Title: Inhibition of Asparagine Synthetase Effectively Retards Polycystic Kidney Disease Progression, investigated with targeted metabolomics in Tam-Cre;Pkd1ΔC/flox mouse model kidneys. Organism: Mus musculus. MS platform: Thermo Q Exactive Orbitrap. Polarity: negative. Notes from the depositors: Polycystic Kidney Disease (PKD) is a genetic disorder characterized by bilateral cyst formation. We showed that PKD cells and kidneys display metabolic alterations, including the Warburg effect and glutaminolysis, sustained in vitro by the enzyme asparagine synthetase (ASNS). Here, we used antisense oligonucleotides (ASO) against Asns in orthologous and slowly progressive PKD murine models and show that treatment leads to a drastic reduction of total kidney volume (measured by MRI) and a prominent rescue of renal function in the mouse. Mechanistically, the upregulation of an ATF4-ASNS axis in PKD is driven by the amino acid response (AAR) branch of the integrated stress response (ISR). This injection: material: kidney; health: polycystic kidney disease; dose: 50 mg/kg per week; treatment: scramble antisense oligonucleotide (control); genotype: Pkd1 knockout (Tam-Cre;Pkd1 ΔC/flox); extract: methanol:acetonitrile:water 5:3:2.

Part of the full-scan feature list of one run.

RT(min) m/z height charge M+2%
2.28 85.612 7.3e5 - -
2.29 132.868 7.9e5 - -
2.29 819.518 3.6e7 1 14
2.29 91.058 1.8e6 - -
2.29 269.212 8.7e5 1 -
2.29 112.986 1.1e6 - -
2.29 97.947 6.9e5 - -
2.30 116.929 6.6e7 - -
2.30 886.608 3.0e6 1 16
2.30 860.593 1.3e6 1 -
2.30 221.155 8.3e5 - -
2.30 881.519 1.9e7 1 16
2.30 795.518 5.5e6 1 14
2.30 845.534 2.8e6 1 22
2.31 116.929 7.3e7 1 3
2.31 117.929 8.2e6 1 -
2.31 907.534 7.9e5 1 -
2.33 871.550 9.2e5 1 13
2.33 468.290 7.8e5 - -
2.34 233.155 3.1e6 1 -
2.34 185.155 2.0e6 1 -
2.34 235.170 2.0e6 1 -
2.34 297.244 1.1e6 1 -
2.34 515.450 9.0e5 1 -
2.34 366.222 1.8e6 - -
2.36 273.186 1.8e6 1 -
2.36 500.278 1.7e6 1 -
2.36 165.041 1.6e6 1 6
2.36 223.170 1.5e6 1 -
2.37 116.929 7.0e7 - -
2.38 857.518 1.3e7 1 14
2.38 117.929 7.9e6 - -
2.38 821.534 4.8e6 1 16
2.38 883.534 4.5e6 1 -
2.38 341.174 3.4e6 1 37
2.38 145.963 2.1e6 - -
2.38 524.278 1.8e6 - -
2.39 888.624 1.7e6 1 22
2.40 237.186 1.6e6 1 -
2.40 112.986 9.7e5 - -
2.40 205.160 2.0e7 1 -
2.41 116.929 6.6e7 - -
2.41 250.145 1.7e7 1 1
2.41 745.503 9.9e5 - -
2.41 771.518 1.0e7 1 12
2.41 366.221 1.3e6 - -
2.42 134.895 2.2e6 - -
2.42 117.929 7.8e6 - -
2.42 199.170 1.9e6 - -
2.42 132.868 7.1e5 - -
2.42 116.929 6.4e7 1 -
2.42 786.508 1.2e6 1 13
2.43 199.170 9.5e6 1 1
2.43 529.466 4.6e6 1 6
2.43 505.375 1.4e6 1 -
2.44 299.259 9.2e5 1 -
2.45 116.929 6.3e7 - -
2.45 297.244 1.0e6 1 -
2.46 797.534 1.2e6 1 16
2.46 366.222 1.1e6 - -
2.46 447.064 8.0e5 1 24
2.46 117.929 7.2e6 - -
2.47 145.963 2.1e6 - -
2.48 366.222 9.6e5 - -
2.48 225.186 1.5e6 1 -
2.48 271.228 6.9e5 1 -
2.49 762.508 3.9e6 1 11
2.50 112.986 9.7e5 - -
2.51 793.503 1.4e6 1 14
2.51 769.502 1.0e6 - -
2.51 213.186 1.4e6 1 -
2.51 116.929 6.9e7 - -
2.51 117.929 7.3e6 - -
2.51 833.519 2.2e6 1 -
2.51 301.217 1.9e6 1 -
2.53 251.202 1.4e6 1 -
2.55 543.481 7.7e5 1 7
2.55 213.186 1.8e6 1 -
2.56 500.278 8.9e5 - -
2.56 117.929 7.9e6 - -
2.57 859.534 9.3e5 1 -
2.58 116.929 6.9e7 - -
2.58 117.929 7.8e6 1 -
2.58 277.217 3.2e6 1 -
2.58 607.513 7.4e5 1 -
2.59 327.233 2.6e7 1 3
2.59 657.529 3.2e6 1 10
2.59 363.210 1.2e6 1 29
2.60 117.929 9.3e6 - -
2.60 134.895 2.7e6 - -
2.60 909.550 1.2e7 1 17
2.60 769.503 2.0e6 1 -
2.60 239.202 9.1e5 1 -
2.60 341.270 7.2e5 1 -
2.60 738.508 7.1e5 1 -
2.62 134.895 1.8e6 - -
2.63 843.539 1.4e6 1 14
2.65 116.929 6.8e7 - -
2.68 116.929 7.8e7 - -
2.68 118.927 2.3e6 - -
2.69 303.233 2.7e7 1 2
2.69 227.202 1.4e7 1 -
2.69 633.528 3.0e6 1 10
2.69 112.986 1.0e6 - -
2.69 339.210 9.5e5 1 30
2.69 557.497 3.2e6 1 9
2.69 116.929 9.5e7 1 3
2.69 117.929 1.1e7 1 1
2.69 158.939 5.3e6 - -
2.69 114.934 4.9e6 - -
2.69 132.868 7.0e5 - -
2.70 885.549 1.1e8 1 16
2.70 98.395 5.5e6 - -
2.70 773.534 2.9e6 1 11
2.70 98.507 2.7e6 - -
2.70 325.184 2.0e6 1 -
2.70 311.169 1.9e6 1 5
2.70 536.381 1.5e6 1 -
2.70 339.200 1.3e6 1 7
2.70 747.519 1.0e6 - -
2.70 297.153 9.4e5 - -
2.70 719.487 8.7e5 1 -
2.70 429.213 8.3e5 1 -
2.70 789.507 7.1e5 1 14
2.71 329.249 1.5e6 1 -
2.71 112.986 1.0e6 - -
2.73 116.929 7.1e7 - -
2.74 766.511 7.7e5 - -
2.75 253.217 1.3e7 1 1
2.75 583.513 3.3e6 1 8
2.77 117.929 8.0e6 - -
2.77 158.939 4.0e6 - -
2.77 745.503 3.8e6 1 -
2.77 765.507 1.6e6 - -
2.78 771.518 7.8e5 - -
2.78 609.528 5.6e6 1 7
2.78 279.233 3.1e7 1 2
2.78 329.249 1.1e6 1 -
2.79 145.963 2.2e6 - -
2.80 241.217 4.5e6 1 2
2.80 571.513 1.5e6 1 8
2.83 766.539 1.8e6 - -
2.83 134.895 3.8e6 - -
2.83 136.892 1.2e6 - -
2.83 835.534 7.7e5 - -
2.84 389.292 1.6e6 1 -
2.86 241.217 8.5e6 1 1
2.86 571.513 2.4e6 1 7
2.86 118.927 2.0e6 - -
2.86 279.233 1.3e6 1 -
2.86 305.249 3.4e6 1 3
2.87 221.121 9.1e5 - -
2.88 767.543 8.5e5 - -
2.88 861.550 2.0e6 1 -
2.88 145.963 2.0e6 - -
2.88 83.025 7.5e5 - -
2.89 116.929 6.0e7 - -
2.89 117.929 6.7e6 - -
2.90 134.895 2.0e6 - -
2.90 118.927 1.8e6 - -
2.91 267.233 1.6e6 1 -
2.94 118.927 1.7e6 - -
2.94 116.929 6.0e7 - -
2.96 331.264 1.2e6 1 4
2.97 887.566 2.1e6 1 -
2.97 134.895 1.8e6 - -
2.98 116.929 6.7e7 - -
2.98 117.929 7.8e6 - -
2.98 134.895 3.4e6 - -
2.98 118.927 2.1e6 - -
2.99 112.986 1.1e6 - -
3.00 117.929 8.0e6 - -
3.01 134.895 1.8e6 - -
3.01 145.963 2.0e6 - -
3.02 112.986 1.3e6 - -
3.03 117.929 7.3e6 1 -
3.05 116.929 6.6e7 1 -
3.05 117.929 7.7e6 - -
3.05 114.934 3.4e6 - -
3.06 134.895 2.3e6 - -
3.06 255.233 1.1e8 1 1
3.06 351.221 2.2e6 1 4
3.07 585.528 1.5e7 1 7
3.07 511.473 3.8e6 1 6
3.07 65.059 7.8e5 - -
3.07 301.238 7.6e5 1 -
3.07 365.265 8.8e6 1 36
3.07 417.341 2.2e6 1 5
3.07 729.626 1.3e6 1 13
3.08 116.929 6.7e7 1 3
3.08 114.934 3.5e6 - -
3.10 611.544 4.4e6 1 9
3.11 281.249 2.6e7 1 2
3.15 145.963 1.9e6 - -
3.16 116.929 6.3e7 - -
3.17 307.264 1.0e6 1 -
3.19 117.929 7.7e6 1 -
3.19 114.934 3.5e6 - -
3.19 112.986 1.3e6 - -
3.21 145.963 2.0e6 - -
3.22 747.518 1.1e7 1 9
3.22 136.892 2.0e6 - -
3.22 534.409 1.3e6 - -
3.22 721.503 9.6e5 - -
3.22 269.249 2.4e6 1 -
3.24 116.929 6.4e7 - -
3.27 116.929 8.2e7 1 1
3.27 114.934 4.2e6 - -
3.27 112.986 1.5e6 1 -
3.27 393.278 7.8e5 1 37
3.28 145.963 2.1e6 - -
3.28 417.322 9.5e5 1 6
3.28 118.927 1.9e6 - -
3.29 159.939 7.0e5 - -
3.30 159.939 7.2e5 - -
3.32 269.249 3.1e6 1 -
3.33 117.929 7.7e6 - -
3.33 118.927 2.0e6 - -
3.33 83.025 9.8e5 - -
3.34 773.534 1.7e6 1 12
3.35 117.929 7.3e6 - -
3.36 136.892 1.8e6 - -
3.36 159.939 7.5e5 - -
3.39 134.895 8.6e6 - -
3.39 135.895 9.4e5 1 39
3.40 117.929 7.4e6 - -
3.43 116.929 5.9e7 1 3
3.43 158.939 6.5e6 - -
3.43 509.362 5.9e6 1 37
3.44 117.929 6.0e6 - -
3.44 145.963 2.0e6 - -
3.49 145.963 2.1e6 - -
3.49 106.041 9.8e5 - -
3.49 83.025 7.3e5 - -
3.49 117.929 7.5e6 - -
3.49 158.939 5.9e6 - -
3.49 112.986 1.3e6 1 -
3.50 136.892 1.8e6 - -
3.51 117.929 6.8e6 - -
3.51 145.963 2.0e6 - -
3.51 118.927 1.7e6 - -
3.51 112.986 1.2e6 - -
3.52 159.939 7.1e5 - -
3.53 118.927 1.7e6 - -
3.53 159.939 8.0e5 - -
3.55 117.929 6.9e6 - -
3.55 118.927 1.8e6 - -
3.57 117.929 7.7e6 - -
3.58 221.121 1.4e6 - -
3.58 159.939 8.0e5 - -
3.60 116.929 9.1e7 1 -
3.60 112.986 8.4e5 - -
3.61 114.934 4.5e6 - -
3.61 117.929 1.1e7 - -
3.61 136.892 1.2e6 - -
3.61 159.939 1.1e6 - -
3.62 116.928 9.3e7 - -
3.62 118.927 2.6e6 - -
3.64 216.854 1.1e6 - -
3.64 613.560 2.3e6 1 9
3.64 445.372 1.3e6 1 -
3.64 283.264 3.4e7 1 2
3.64 379.252 1.1e6 1 -
3.65 114.934 5.8e6 - -
3.65 136.892 1.2e6 - -
3.65 118.933 9.4e5 - -
3.66 136.892 1.0e6 - -
3.68 159.939 1.4e6 1 -
3.68 343.171 1.1e6 - -
3.68 116.928 1.3e8 1 3
3.68 158.939 1.2e7 - -
3.68 114.934 6.7e6 - -
3.68 341.174 2.4e6 - -
3.69 117.929 1.5e7 1 1
3.69 145.963 2.1e6 - -
3.70 116.928 1.1e8 - -
3.71 114.934 5.8e6 - -
3.73 117.929 1.4e7 1 -
3.73 114.934 6.3e6 - -
3.73 118.927 3.6e6 - -
3.73 116.931 1.0e6 1 94
3.74 375.294 9.5e6 - -
3.74 88.004 2.1e6 1 -
3.74 221.121 1.9e6 - -
3.75 305.197 1.5e6 1 8
3.75 764.524 3.0e6 1 -
3.75 810.529 2.7e6 1 15
3.75 766.540 2.6e6 1 14
3.75 738.508 2.1e6 1 12
3.75 722.513 1.3e6 1 12
3.75 89.024 1.2e6 - -
3.75 155.002 1.1e6 - -
3.75 762.508 1.0e6 1 -
3.75 239.078 9.9e5 1 8
3.76 816.576 4.6e6 1 21
3.76 844.607 2.9e6 1 15
3.76 365.218 2.2e6 1 2
3.76 802.560 1.7e6 1 21
3.76 842.592 1.2e6 1 -
3.76 830.592 1.1e6 1 14
3.76 868.607 1.0e6 1 27
3.76 864.576 3.0e6 1 16
3.76 519.391 2.5e6 1 4
3.76 376.297 2.0e6 1 4
3.76 351.203 1.7e6 1 6
3.76 850.560 1.1e6 1 16
3.77 145.963 1.9e6 - -
3.78 450.359 8.0e5 1 -
3.78 452.278 1.4e6 1 3
3.78 602.347 8.8e5 1 -
3.79 116.929 5.8e6 - -
3.79 141.017 2.3e6 1 -
3.79 626.346 9.3e5 1 7
3.80 200.893 1.1e6 - -
3.80 122.970 7.3e5 - -
3.80 278.870 7.3e5 - -
3.81 276.875 2.2e6 - -
3.81 198.897 2.0e6 - -
3.81 478.294 7.0e5 1 4
3.82 196.902 8.9e5 - -
3.82 194.906 2.3e6 - -
3.82 136.892 1.4e6 - -
3.82 216.854 9.1e5 - -
3.83 594.341 1.0e6 1 -
3.83 134.895 4.7e6 - -
3.83 136.892 1.4e6 - -
3.84 578.346 1.1e6 1 -
3.84 602.347 8.2e5 1 5
3.85 116.929 6.4e6 - -
3.85 194.906 4.6e6 - -
3.85 216.854 1.9e6 - -
3.87 145.963 1.8e6 - -
3.87 116.929 6.9e6 - -
3.88 117.929 8.2e5 - -
3.88 194.906 5.1e6 - -
3.88 136.892 9.4e5 - -
3.88 195.906 8.2e5 1 -
3.91 117.929 8.1e5 - -
3.91 216.854 2.9e6 - -
3.93 116.929 6.7e6 - -
3.93 145.963 1.8e6 - -
3.94 217.854 7.0e5 - -
3.94 117.929 7.6e5 - -
3.95 294.831 3.6e6 1 6
3.99 145.963 1.7e6 - -
4.02 145.963 1.8e6 - -
4.03 116.929 5.3e6 - -
4.05 145.963 1.7e6 - -
4.07 116.929 4.8e6 - -
4.14 141.017 1.9e6 - -
4.15 83.025 7.2e5 - -
4.19 145.963 1.6e6 - -
4.23 145.963 1.6e6 - -
4.25 83.025 1.1e6 - -
4.26 194.906 2.1e6 - -
4.28 83.025 1.2e6 - -
4.28 145.963 1.7e6 - -
4.31 83.025 1.2e6 - -
4.32 145.963 1.8e6 - -
4.34 83.025 1.3e6 - -
4.37 83.025 1.3e6 - -
4.38 83.025 1.3e6 - -
4.41 145.963 1.8e6 - -
4.43 116.929 2.8e6 - -
4.46 145.963 1.7e6 - -
4.46 83.025 1.3e6 - -
4.48 116.929 2.8e6 - -
4.52 145.963 1.8e6 - -
4.55 145.963 1.6e6 - -
4.56 83.025 1.2e6 - -
4.58 145.963 1.8e6 - -
4.66 116.929 2.5e6 - -
4.67 83.025 1.2e6 - -
4.69 116.929 2.4e6 - -
4.71 145.963 1.8e6 - -
4.73 116.929 2.4e6 - -
4.73 83.025 1.1e6 - -
4.79 116.929 2.4e6 - -
4.79 83.025 1.1e6 - -
4.80 145.963 1.8e6 - -
4.81 83.025 1.1e6 - -
4.82 145.963 1.8e6 - -
4.84 116.929 2.4e6 - -
4.86 145.963 1.8e6 - -
4.89 145.963 1.8e6 - -
4.91 145.963 1.8e6 - -
4.92 83.025 1.1e6 - -
4.95 145.963 1.8e6 - -
